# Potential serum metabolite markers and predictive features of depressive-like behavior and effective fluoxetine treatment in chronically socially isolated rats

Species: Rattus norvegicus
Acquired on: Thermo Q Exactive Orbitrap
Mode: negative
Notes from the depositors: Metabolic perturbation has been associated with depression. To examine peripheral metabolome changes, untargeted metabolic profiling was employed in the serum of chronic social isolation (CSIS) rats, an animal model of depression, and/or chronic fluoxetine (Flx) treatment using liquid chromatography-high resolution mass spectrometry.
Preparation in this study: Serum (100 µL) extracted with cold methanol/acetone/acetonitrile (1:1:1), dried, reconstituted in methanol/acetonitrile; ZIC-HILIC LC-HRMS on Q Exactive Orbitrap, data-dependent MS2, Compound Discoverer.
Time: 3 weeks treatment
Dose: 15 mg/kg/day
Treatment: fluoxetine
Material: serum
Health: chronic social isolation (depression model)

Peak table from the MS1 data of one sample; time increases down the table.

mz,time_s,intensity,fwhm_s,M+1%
182.9976,567,6.2e4,13,-
134.8959,571,4.7e5,32,-
285.0613,574,2.4e5,16,-
230.9975,574,1.5e5,32,-
130.0603,574,6.5e4,75,-
152.9874,577,4.9e5,16,-
130.0885,577,4.4e5,22,-
292.1403,577,3.3e5,29,-
225.0504,577,2.7e5,16,-
217.1159,577,2.7e5,16,-
71.0126,577,1.5e5,22,-
163.0258,577,8.8e4,29,-
215.1202,580,5.9e5,19,-
215.0536,580,5.7e5,19,-
321.0386,580,5.3e5,19,-
165.0413,580,5.2e5,19,-
215.0700,580,5.0e5,16,-
94.9259,580,4.6e5,48,-
85.0299,580,4.5e5,16,-
323.0363,580,4.4e5,13,-
715.1133,580,4.0e5,13,-
215.0013,580,3.9e5,25,-
268.0360,580,3.7e5,13,-
717.1091,580,3.6e5,13,-
376.0394,580,3.0e5,19,-
125.0256,580,2.6e5,16,-
374.0419,580,2.6e5,13,-
215.0595,580,2.5e5,9,-
378.0368,580,2.0e5,16,-
328.1171,580,1.9e5,29,-
216.9462,580,1.8e5,16,-
95.0147,580,1.5e5,22,-
539.0428,580,1.5e5,19,-
83.0143,580,1.3e5,13,-
91.9741,580,1.1e5,19,-
482.0458,580,1.1e5,25,-
484.0425,580,1.0e5,22,-
588.0529,580,1.0e5,22,-
305.9179,583,5.3e5,22,-
497.0757,583,4.1e5,19,-
246.9914,583,3.5e5,13,-
159.8462,583,2.9e5,16,-
136.8643,583,2.9e5,19,-
535.0486,583,2.8e5,22,-
223.0462,583,2.7e5,16,-
248.0339,583,2.3e5,16,-
537.0463,583,2.2e5,25,-
128.0366,583,2.1e5,32,-
126.8822,583,2.1e5,16,-
102.0288,583,1.2e5,19,-
72.9932,583,1.2e5,22,-
419.5146,586,3.4e5,23,-
418.5157,586,2.6e5,23,-
411.1230,586,2.2e5,10,-
417.5168,586,1.5e5,13,-
554.0189,586,1.5e5,19,-
245.1141,590,3.8e5,16,-
358.9799,590,2.4e5,23,-
488.4920,590,1.6e5,16,-
543.4932,590,1.1e5,16,-
392.0142,590,7.5e4,16,-
836.0096,593,1.6e5,16,60
625.9935,593,1.5e5,16,-
487.4936,593,1.0e5,16,-
409.9860,596,3.3e5,23,-
305.9767,596,3.1e5,23,-
331.4796,596,3.0e5,16,-
597.4947,596,1.7e5,16,-
192.0520,596,1.7e5,13,-
519.9860,596,1.4e5,23,-
569.9949,596,1.2e5,16,-
434.4893,596,1.2e5,16,-
514.9939,596,1.2e5,10,-
302.9809,596,1.2e5,16,-
106.9240,599,5.6e5,19,-
74.9404,599,5.6e5,19,-
108.9211,599,5.3e5,23,-
355.9842,599,5.0e5,16,-
299.9855,599,5.0e5,23,-
199.9711,599,4.6e5,23,-
407.9889,599,3.5e5,23,-
327.4854,599,3.4e5,16,-
490.4886,599,2.8e5,16,-
436.4869,599,2.8e5,13,-
489.4907,599,2.7e5,16,-
127.9447,599,2.7e5,19,-
383.4844,599,2.6e5,16,-
84.9517,599,2.5e5,26,-
382.4858,599,2.4e5,16,-
466.9829,599,2.2e5,23,-
621.9990,599,2.1e5,16,-
525.0346,599,1.9e5,19,-
408.9871,599,1.9e5,16,-
146.9683,599,1.8e5,13,-
491.4878,599,1.7e5,16,49
352.9888,599,1.6e5,16,-
381.4872,599,1.6e5,19,-
497.6586,599,1.6e5,13,-
693.3347,599,1.3e5,13,-
730.0022,599,1.2e5,13,-
293.0100,599,1.2e5,16,-
349.0025,599,1.1e5,19,-
98.9500,599,1.1e5,13,-
696.6642,599,1.0e5,13,-
188.0260,603,5.6e5,10,-
170.8342,603,4.9e5,19,-
128.0366,603,4.8e5,13,-
515.9919,603,4.6e5,23,-
125.8743,603,4.2e5,16,-
517.9895,603,3.9e5,23,-
213.0175,603,3.5e5,13,-
203.7998,603,3.2e5,13,-
205.8403,603,3.2e5,13,-
100.9346,603,2.8e5,16,-
125.0023,603,2.6e5,16,-
411.9833,603,2.1e5,19,-
158.0833,603,2.0e5,26,-
207.8376,603,1.9e5,13,-
458.9953,603,1.8e5,23,-
178.9506,603,1.7e5,16,-
446.0152,603,1.1e5,16,-
132.0314,603,8.6e4,26,-
323.0364,606,5.4e5,26,-
155.0127,606,2.7e5,35,-
293.1141,606,2.6e5,16,-
178.0518,606,1.8e5,55,-
217.1164,606,1.5e5,13,-
145.0517,606,1.1e5,39,-
144.0677,606,1.1e5,46,-
130.9312,606,8.7e4,42,-
116.0367,606,6.6e4,45,-
305.9181,609,4.8e5,16,-
247.0587,609,3.3e5,13,-
126.8822,609,2.6e5,13,-
215.0536,609,2.3e5,16,-
122.0261,609,1.9e5,26,-
172.8687,609,1.6e5,22,-
215.0716,609,1.5e5,16,-
137.0255,609,9.8e4,139,-
161.0230,609,8.9e4,32,-
163.0412,609,8.3e4,26,-
211.0832,612,5.5e5,10,-
95.0147,612,5.5e5,13,-
125.0257,612,4.4e5,13,-
83.0143,612,3.9e5,10,-
99.0097,612,3.6e5,29,-
102.0289,612,3.5e5,10,-
115.0414,612,3.0e5,46,-
73.0296,612,2.3e5,32,-
131.0725,612,2.3e5,101,-
117.0571,612,1.9e5,714,-
129.0206,612,1.8e5,62,-
89.0472,612,1.5e5,19,-
89.0336,612,8.3e4,22,-
133.0518,612,7.8e4,36,-
242.0521,615,5.4e5,13,-
223.0463,615,5.2e5,62,-
315.0933,615,4.3e5,16,-
342.0831,615,4.0e5,10,-
147.0311,615,3.3e5,16,-
86.0001,615,2.3e5,16,-
72.9932,615,2.1e5,23,-
102.9579,615,1.9e5,16,-
115.0050,615,1.8e5,22,-
145.0153,615,1.7e5,10,-
187.9427,615,1.6e5,19,-
144.0313,615,1.5e5,13,-
66.0097,615,7.2e4,16,-
96.0100,615,6.7e4,26,-
149.9955,619,5.0e5,59,-
108.9032,619,3.6e5,23,-
110.9003,619,2.3e5,20,-
155.8753,619,1.9e5,13,-
540.3300,619,8.9e4,16,-
564.3312,619,4.3e4,13,-
93.0090,619,2.9e4,13,-
190.9292,622,3.4e5,13,-
146.9398,622,1.7e5,20,-
174.9084,622,1.6e5,17,-
89.0157,622,8.8e4,23,-
140.9873,622,6.7e4,17,-
83.0254,622,6.3e4,20,-
157.0130,622,4.7e4,20,-
253.0565,622,4.4e4,52,-
127.0050,622,3.6e4,17,-
178.8813,622,3.5e4,40,-
130.0522,625,1.7e5,13,-
162.9579,625,7.6e4,13,-
111.0101,625,4.2e4,52,-
89.0137,625,4.0e4,33,-
132.0677,628,2.7e5,13,-
309.0228,628,1.3e5,33,-
278.1243,628,5.5e4,27,-
120.9290,632,3.9e5,23,-
128.9710,632,6.6e4,17,-
392.9843,632,6.3e4,20,-
112.0166,632,2.1e4,39,-
128.9556,635,4.4e5,13,-
370.8147,635,3.1e5,17,-
286.8532,635,2.9e5,20,-
454.7761,635,2.5e5,17,-
372.8123,635,2.0e5,17,-
540.7350,635,1.9e5,17,-
456.7738,635,1.6e5,17,-
288.8507,635,1.4e5,20,-
218.9915,635,1.3e5,27,-
128.9528,635,1.3e5,13,-
202.8929,635,1.1e5,20,-
128.9212,635,1.1e5,17,-
708.6588,635,1.0e5,13,-
792.6210,635,8.6e4,13,-
196.9476,635,6.4e4,23,-
510.8292,635,6.3e4,17,-
128.9499,635,6.2e4,13,-
626.6961,635,5.8e4,13,-
616.7542,635,5.8e4,20,-
341.0392,635,5.2e4,17,-
342.9065,635,5.0e4,13,-
303.0833,635,4.7e4,20,-
204.8898,635,4.7e4,17,-
374.8105,635,4.6e4,17,-
710.6567,635,4.4e4,13,-
554.8363,635,4.4e4,17,-
290.8486,635,3.3e4,13,-
112.0530,635,2.1e4,23,-
636.7249,639,5.6e5,13,-
552.7624,639,5.1e5,13,-
759.6697,639,4.9e5,13,-
720.6859,639,4.3e5,10,-
468.8007,639,4.2e5,13,-
804.6477,639,3.9e5,13,-
758.6702,639,3.7e5,13,-
384.8393,639,3.5e5,13,-
884.6127,639,3.1e5,13,-
538.7371,639,3.1e5,17,-
886.6111,639,2.7e5,13,-
340.9082,639,2.3e5,17,-
60.9760,639,2.2e5,13,-
424.8697,639,2.0e5,17,-
300.8779,639,1.9e5,13,-
622.6991,639,1.8e5,17,-
843.6317,639,1.7e5,13,-
508.8309,639,1.7e5,17,-
592.7927,639,1.5e5,17,-
256.9473,639,1.5e5,17,-
706.6607,639,1.2e5,17,-
364.8695,639,1.2e5,20,-
624.6969,639,1.1e5,17,-
448.8307,639,1.1e5,20,-
532.7923,639,1.1e5,20,-
790.6233,639,9.0e4,13,-
224.0781,639,8.6e4,30,-
142.9764,639,8.5e4,17,-
310.8977,639,7.3e4,13,-
170.9712,639,7.1e4,17,-
84.9696,639,6.9e4,13,-
470.8749,639,6.7e4,17,-
145.9508,639,6.6e4,23,-
132.9631,639,6.1e4,13,-
594.7915,639,5.9e4,13,-
426.8677,639,4.7e4,17,-
700.7155,639,4.1e4,13,-
450.8293,639,3.9e4,13,-
366.8678,639,3.3e4,23,-
76.0123,639,3.3e4,46,-
618.7528,639,3.3e4,13,-
89.0469,642,1.1e5,23,-
280.9082,642,1.0e5,20,-
164.0727,642,5.1e4,49,-
90.0310,642,3.8e4,29,-
138.0208,642,3.4e4,46,-
77.0153,642,1.6e4,33,-
263.0971,645,1.3e5,20,-
89.0361,645,7.6e4,23,-
89.0155,645,7.4e4,68,-
81.0462,645,5.7e4,13,-
245.1143,648,3.9e5,13,-
89.0034,648,6.4e4,19,-
138.0312,648,2.4e4,10,-
277.0861,652,4.1e5,10,-
116.9298,652,2.9e5,32,-
99.9267,652,1.9e5,13,-
144.9244,652,1.7e5,13,-
115.9220,652,1.6e5,13,-
86.0001,652,1.5e5,19,-
289.9733,652,1.4e5,13,-
73.9707,652,1.2e5,78,-
98.9499,652,9.7e4,13,-
244.9675,652,8.8e4,10,-
173.9634,652,8.4e4,13,-
66.0097,652,6.9e4,19,-
221.0126,652,5.2e4,16,-
201.9582,652,4.9e4,10,-
241.9738,652,4.5e4,10,-
758.9132,652,3.7e4,13,-
89.0358,652,3.7e4,19,-
117.9300,652,3.0e4,36,-
118.9195,652,2.9e4,19,-
82.9545,652,2.9e4,16,-
89.0321,652,2.8e4,19,-
540.3302,652,2.7e4,19,-
127.0162,652,2.5e4,46,-
96.9610,652,2.3e4,19,-
239.0773,652,1.9e4,19,-
163.0508,652,1.9e4,16,-
114.9353,652,1.7e4,19,-
84.9517,652,1.3e4,16,-
245.1254,655,4.6e5,10,-
91.0293,655,3.5e5,97,-
115.0525,655,1.8e5,13,-
315.0932,655,1.0e5,16,-
159.0784,655,7.8e4,10,-
171.9478,655,5.5e4,16,-
187.0731,655,3.9e4,13,-
135.0352,655,3.7e4,16,-
191.0568,655,2.2e4,19,-
159.0672,655,2.1e4,46,-
132.0394,655,1.9e4,16,-
183.0054,655,1.6e4,19,-
273.1454,655,1.4e4,13,-
149.0252,655,1.3e4,16,-
132.8690,658,3.2e5,13,-
235.9262,658,3.1e5,13,-
132.0677,658,2.8e5,13,-
133.0154,658,2.3e5,13,-
231.9318,658,1.9e5,19,-
196.0751,658,1.4e5,13,-
89.0473,658,1.1e5,16,-
187.9425,658,4.2e4,16,-
274.0905,658,4.1e4,13,-
89.0083,658,2.1e4,19,-
126.0318,658,2.1e4,16,-
143.0723,658,1.6e4,19,-
190.9292,661,2.2e5,23,-
134.8661,661,1.8e5,13,-
247.0435,661,8.5e4,16,-
136.8643,661,8.3e4,13,-
131.0473,661,5.8e4,19,-
91.0316,661,3.0e4,23,-
144.0313,661,2.8e4,13,-
146.9244,661,2.6e4,16,-
126.0208,661,2.6e4,16,-
174.9569,661,2.4e4,19,-
94.0055,661,2.1e4,19,-
102.0206,661,2.0e4,19,-
77.0157,661,1.6e4,16,-
110.0009,661,1.6e4,19,-
173.0827,661,1.6e4,19,-
145.0881,661,1.0e4,16,-
129.0570,664,5.1e5,78,-
102.9577,664,2.1e5,10,-
201.0389,664,1.2e5,16,-
100.9346,668,2.6e5,36,-
203.0181,668,1.1e5,36,-
198.0389,671,4.8e5,10,-
112.9804,671,4.2e5,39,-
91.9745,671,3.7e5,10,-
104.9550,671,3.7e5,29,-
113.0200,671,2.6e5,49,-
510.8810,671,2.2e5,49,-
632.9237,671,2.2e5,49,-
685.8633,671,1.8e5,10,-
112.9716,671,1.7e5,32,-
170.9452,671,1.7e5,26,-
651.8717,671,1.4e5,45,-
308.9159,671,1.2e5,16,-
80.5443,674,5.9e5,13,-
861.3491,674,5.9e5,32,82
224.9997,674,5.8e5,52,-
360.9741,674,5.7e5,52,-
731.8806,674,5.5e5,36,-
292.9866,674,5.2e5,52,-
738.8885,674,4.9e5,36,-
262.9759,674,4.3e5,36,-
496.9492,674,3.6e5,49,-
306.9190,674,3.5e5,49,-
629.8993,674,3.4e5,42,-
442.8939,674,3.1e5,29,-
238.9319,674,2.9e5,36,-
564.9366,674,2.9e5,49,-
374.9064,674,2.7e5,52,-
88.0986,674,2.3e5,16,-
79.2387,674,2.3e5,32,-
96.2363,674,1.9e5,42,-
62.2412,674,1.9e5,42,-
154.9973,674,1.7e5,36,-
76.7670,674,1.5e5,16,-
113.2338,674,1.4e5,42,-
512.8780,674,1.1e5,45,-
130.2307,674,1.1e5,42,-
147.2276,674,1.1e5,39,-
293.0488,674,9.4e4,45,-
171.0285,674,9.4e4,45,-
835.9004,677,5.9e5,10,-
428.9613,677,5.0e5,49,-
316.9283,677,3.6e5,42,-
127.0024,677,3.5e5,52,-
384.9094,677,3.0e5,42,-
746.8895,677,2.9e5,23,70
112.9997,677,2.7e5,32,-
